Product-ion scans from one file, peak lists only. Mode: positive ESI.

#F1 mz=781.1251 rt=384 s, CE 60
252.0181 (rel. 100);
194.0126 (rel. 80);
234.0075 (rel. 66);
208.0282 (rel. 55);
226.0388 (rel. 44);
270.0287 (rel. 41);
176.0020 (rel. 24);
212.0232 (rel. 22);
190.0177 (rel. 15);
213.0072 (rel. 12);
215.9969 (rel. 10);
150.0076 (rel. 6);
194.9967 (rel. 6);
199.0279 (rel. 6);
56.9650 (rel. 4);
157.9915 (rel. 4)

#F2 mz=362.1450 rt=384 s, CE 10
151.0756 (rel. 100);
362.1453 (rel. 4)

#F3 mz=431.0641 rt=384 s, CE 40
156.9949 (rel. 100);
261.0059 (rel. 36);
242.9953 (rel. 15);
217.0161 (rel. 12);
199.0055 (rel. 10);
175.0055 (rel. 9);
200.9848 (rel. 9);
153.0000 (rel. 5)

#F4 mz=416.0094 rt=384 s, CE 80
202.9819 (rel. 100);
192.9975 (rel. 30);
116.9663 (rel. 27);
241.9927 (rel. 23);
204.9975 (rel. 21);
229.9927 (rel. 19);
226.9818 (rel. 18);
216.9975 (rel. 18);
217.9928 (rel. 17);
121.0285 (rel. 16);
244.9924 (rel. 13);
253.9928 (rel. 10);
210.0343 (rel. 8);
56.9649 (rel. 8);
199.9824 (rel. 8);
141.0224 (rel. 7);
228.9972 (rel. 6);
211.0377 (rel. 6);
220.9924 (rel. 6);
140.9662 (rel. 6);
207.0130 (rel. 5);
232.0083 (rel. 5);
219.0130 (rel. 4);
201.9978 (rel. 4)

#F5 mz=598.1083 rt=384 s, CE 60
141.0224 (rel. 100);
245.0333 (rel. 55);
159.0329 (rel. 50);
252.0180 (rel. 49);
234.0074 (rel. 36);
208.0281 (rel. 26);
194.0126 (rel. 26);
227.0227 (rel. 23);
270.0285 (rel. 13);
226.0387 (rel. 12);
185.0122 (rel. 12);
176.0020 (rel. 11);
190.0176 (rel. 9);
56.9649 (rel. 8);
203.0228 (rel. 7);
215.9968 (rel. 7);
213.0072 (rel. 6);
201.0434 (rel. 6);
194.9966 (rel. 5);
263.0440 (rel. 5);
123.0118 (rel. 5)

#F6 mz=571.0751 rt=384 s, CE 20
383.0051 (rel. 100);
395.0418 (rel. 72);
401.0159 (rel. 27);
377.0312 (rel. 25);
266.9937 (rel. 11);
571.0748 (rel. 10);
264.0041 (rel. 9);
342.0151 (rel. 8);
450.2351 (rel. 6);
329.1823 (rel. 5);
294.9889 (rel. 5);
394.0437 (rel. 5);
382.0073 (rel. 4)

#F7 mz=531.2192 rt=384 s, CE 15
160.1334 (rel. 100);
196.0606 (rel. 5);
163.0391 (rel. 5)

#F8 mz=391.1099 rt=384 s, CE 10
196.0588 (rel. 100);
121.0276 (rel. 51);
149.0221 (rel. 13);
167.0324 (rel. 6)

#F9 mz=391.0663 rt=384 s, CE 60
121.0285 (rel. 100);
252.0180 (rel. 26);
194.0126 (rel. 20);
234.0074 (rel. 17);
208.0281 (rel. 17);
226.0387 (rel. 12);
270.0285 (rel. 10);
176.0019 (rel. 7);
85.0286 (rel. 6);
122.0319 (rel. 6);
190.0177 (rel. 5);
212.0232 (rel. 5)

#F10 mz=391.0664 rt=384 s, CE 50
121.0285 (rel. 100);
252.0180 (rel. 42);
234.0074 (rel. 21);
270.0287 (rel. 20);
208.0283 (rel. 10);
194.0126 (rel. 9);
226.0388 (rel. 7);
85.0286 (rel. 7);
122.0319 (rel. 5)

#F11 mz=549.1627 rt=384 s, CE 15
549.1625 (rel. 100)

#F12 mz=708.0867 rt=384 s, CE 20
383.0050 (rel. 100);
401.0158 (rel. 24);
532.0534 (rel. 13);
382.0070 (rel. 10);
356.0209 (rel. 8);
266.9937 (rel. 5);
400.0174 (rel. 4)

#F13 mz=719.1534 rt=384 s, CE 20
394.0746 (rel. 100);
218.0425 (rel. 45);
348.0692 (rel. 23);
367.0780 (rel. 9);
543.1099 (rel. 7)

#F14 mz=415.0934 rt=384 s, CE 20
415.0968 (rel. 100);
245.0337 (rel. 34);
355.0706 (rel. 13);
227.0230 (rel. 11);
369.0670 (rel. 9);
358.0509 (rel. 8);
353.0912 (rel. 6);
397.0609 (rel. 6);
287.0442 (rel. 4);
397.0868 (rel. 4);
263.0444 (rel. 3);
299.9989 (rel. 3);
318.0090 (rel. 3);
388.0147 (rel. 3);
240.0246 (rel. 2);
299.0026 (rel. 2);
346.0047 (rel. 2);
371.1023 (rel. 2);
317.0144 (rel. 2)

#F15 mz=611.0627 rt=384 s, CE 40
299.9982 (rel. 100);
361.0298 (rel. 58);
389.0248 (rel. 57);
318.0087 (rel. 51);
281.9877 (rel. 34);
350.0139 (rel. 24);
272.0033 (rel. 16);
253.9928 (rel. 16);
284.0033 (rel. 16);
378.0086 (rel. 14);
331.0193 (rel. 14);
275.9984 (rel. 12);
330.0089 (rel. 11);
407.0352 (rel. 11);
346.0037 (rel. 9);
311.9983 (rel. 9);
327.9932 (rel. 9);
359.0138 (rel. 8);
121.0284 (rel. 7);
435.0305 (rel. 5);
417.0206 (rel. 4)

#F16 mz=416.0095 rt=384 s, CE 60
253.9928 (rel. 100);
272.0033 (rel. 39);
241.9928 (rel. 30);
202.9819 (rel. 28);
229.9929 (rel. 18);
226.9819 (rel. 16);
244.9924 (rel. 14);
242.9768 (rel. 14);
260.9874 (rel. 12);
216.9976 (rel. 12);
141.0224 (rel. 11);
192.9976 (rel. 10);
217.9927 (rel. 10);
228.9975 (rel. 9);
247.0081 (rel. 9);
121.0286 (rel. 8);
120.0033 (rel. 8);
116.9664 (rel. 7);
159.0330 (rel. 6);
218.9768 (rel. 6);
256.0083 (rel. 6);
204.9974 (rel. 6);
210.0343 (rel. 6);
216.0134 (rel. 5);
324.0636 (rel. 5);
260.0034 (rel. 5);
219.0132 (rel. 4);
211.0378 (rel. 4)

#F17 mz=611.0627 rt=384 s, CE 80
202.9819 (rel. 100);
279.0130 (rel. 55);
253.9927 (rel. 52);
181.0649 (rel. 42);
241.9927 (rel. 35);
229.9928 (rel. 33);
192.9975 (rel. 27);
217.9928 (rel. 25);
294.0240 (rel. 24);
226.9817 (rel. 24);
216.9975 (rel. 21);
121.0286 (rel. 21);
244.9924 (rel. 20);
272.0032 (rel. 18);
116.9663 (rel. 16);
306.0241 (rel. 16);
228.9974 (rel. 15);
204.9974 (rel. 14);
276.0132 (rel. 14);
199.9823 (rel. 12);
247.0080 (rel. 11);
242.9770 (rel. 10);
281.0289 (rel. 10);
165.0700 (rel. 9);
201.9977 (rel. 7);
219.0131 (rel. 7);
263.0182 (rel. 7);
251.0181 (rel. 6);
220.9923 (rel. 6);
232.0083 (rel. 6);
260.9872 (rel. 5);
216.0133 (rel. 5);
218.9767 (rel. 5);
261.0029 (rel. 5);
207.0130 (rel. 5);
295.0083 (rel. 4)

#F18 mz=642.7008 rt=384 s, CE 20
196.0607 (rel. 100);
457.1584 (rel. 75);
467.0083 (rel. 24);
457.6600 (rel. 21);
121.0287 (rel. 13);
376.1321 (rel. 9);
292.1032 (rel. 9);
274.0924 (rel. 8);
485.0191 (rel. 7);
424.0580 (rel. 5);
197.0640 (rel. 4);
622.2133 (rel. 4)

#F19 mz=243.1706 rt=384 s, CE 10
243.1706 (rel. 100);
84.0810 (rel. 8);
156.9949 (rel. 7);
225.1230 (rel. 2);
126.0222 (rel. 1);
225.0764 (rel. 1);
217.0160 (rel. 1);
199.0054 (rel. 1);
219.9783 (rel. 1);
200.9846 (rel. 1);
175.0053 (rel. 1)

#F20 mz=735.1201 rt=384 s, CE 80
194.0127 (rel. 100);
56.9650 (rel. 79);
208.0282 (rel. 72);
178.0177 (rel. 51);
176.0021 (rel. 48);
180.0333 (rel. 44);
190.0177 (rel. 37);
144.9810 (rel. 36);
224.0232 (rel. 35);
196.0283 (rel. 28);
150.0076 (rel. 27);
198.0438 (rel. 24);
206.0127 (rel. 23);
162.9914 (rel. 23);
226.0387 (rel. 23);
84.9599 (rel. 23);
199.0280 (rel. 17);
181.0172 (rel. 16);
234.0076 (rel. 13);
128.9859 (rel. 12);
252.0179 (rel. 12);
207.0201 (rel. 11);
212.0231 (rel. 10);
157.9915 (rel. 10);
160.0072 (rel. 8);
126.9704 (rel. 8);
102.9703 (rel. 7);
169.0175 (rel. 7);
110.9755 (rel. 7);
146.9966 (rel. 6);
215.9970 (rel. 6);
131.9968 (rel. 6);
179.0014 (rel. 5);
236.0228 (rel. 5);
168.0182 (rel. 5);
189.0094 (rel. 5)

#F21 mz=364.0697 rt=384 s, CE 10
364.0693 (rel. 100);
151.0755 (rel. 4);
189.0380 (rel. 2);
341.0550 (rel. 2);
323.0448 (rel. 2);
152.0789 (rel. 2);
295.0491 (rel. 1);
188.1289 (rel. 1)

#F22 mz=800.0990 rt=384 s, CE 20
448.0326 (rel. 100);
429.0112 (rel. 17);
270.9891 (rel. 16);
269.9913 (rel. 12);
252.9783 (rel. 11);
447.0345 (rel. 10);
310.0002 (rel. 4)

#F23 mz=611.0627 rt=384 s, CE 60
253.9928 (rel. 100);
272.0034 (rel. 48);
306.0240 (rel. 43);
350.0139 (rel. 31);
279.0131 (rel. 19);
320.0033 (rel. 17);
299.9982 (rel. 16);
229.9929 (rel. 14);
281.9874 (rel. 13);
272.9875 (rel. 13);
242.9768 (rel. 12);
202.9821 (rel. 12);
121.0286 (rel. 12);
260.9873 (rel. 11);
331.0192 (rel. 11);
247.0081 (rel. 10);
288.0133 (rel. 10);
284.0032 (rel. 9);
228.9975 (rel. 9);
241.9927 (rel. 8);
256.0088 (rel. 7);
281.0289 (rel. 7);
217.9926 (rel. 7);
218.9769 (rel. 6);
294.0242 (rel. 6);
288.9823 (rel. 5);
361.0301 (rel. 5);
276.0135 (rel. 4);
216.9973 (rel. 4)

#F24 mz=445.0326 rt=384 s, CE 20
370.0014 (rel. 100);
267.9907 (rel. 75);
249.9801 (rel. 40);
351.9908 (rel. 35);
445.0322 (rel. 32);
325.0123 (rel. 26);
326.0115 (rel. 15);
388.0097 (rel. 13);
307.0017 (rel. 8);
427.0212 (rel. 6);
196.0609 (rel. 5);
312.9799 (rel. 5);
121.0286 (rel. 4);
344.0214 (rel. 4)

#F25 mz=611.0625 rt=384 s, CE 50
253.9927 (rel. 100);
350.0139 (rel. 78);
299.9981 (rel. 75);
272.0033 (rel. 54);
281.9875 (rel. 50);
361.0298 (rel. 45);
331.0192 (rel. 37);
306.0240 (rel. 27);
284.0032 (rel. 27);
318.0087 (rel. 22);
272.9873 (rel. 15);
121.0286 (rel. 13);
320.0034 (rel. 13);
260.9871 (rel. 12);
229.9928 (rel. 12);
242.9767 (rel. 12);
275.9982 (rel. 10);
378.0088 (rel. 9);
389.0253 (rel. 9);
256.0086 (rel. 8);
218.9766 (rel. 8);
288.9823 (rel. 7);
288.0137 (rel. 6);
334.0187 (rel. 6);
359.0142 (rel. 5);
217.9926 (rel. 4);
202.9820 (rel. 4)

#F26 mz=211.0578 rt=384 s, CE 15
211.0579 (rel. 100);
70.0654 (rel. 1)

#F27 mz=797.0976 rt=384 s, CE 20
445.0333 (rel. 100);
426.0122 (rel. 22);
267.9906 (rel. 14);
370.0013 (rel. 13);
249.9800 (rel. 7);
307.0015 (rel. 4)

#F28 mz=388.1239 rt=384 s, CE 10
388.1237 (rel. 100);
212.0915 (rel. 36);
347.9466 (rel. 4);
272.1241 (rel. 3);
213.0950 (rel. 2);
289.8696 (rel. 2)

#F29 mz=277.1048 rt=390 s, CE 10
277.1048 (rel. 100);
277.1649 (rel. 1)

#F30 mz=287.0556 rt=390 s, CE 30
245.0338 (rel. 100);
141.0227 (rel. 55);
227.0232 (rel. 38);
159.0333 (rel. 28);
159.9933 (rel. 13);
263.0444 (rel. 9);
130.0502 (rel. 7);
185.0125 (rel. 5);
154.9998 (rel. 4);
203.0231 (rel. 4)

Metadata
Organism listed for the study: Homo sapiens
Data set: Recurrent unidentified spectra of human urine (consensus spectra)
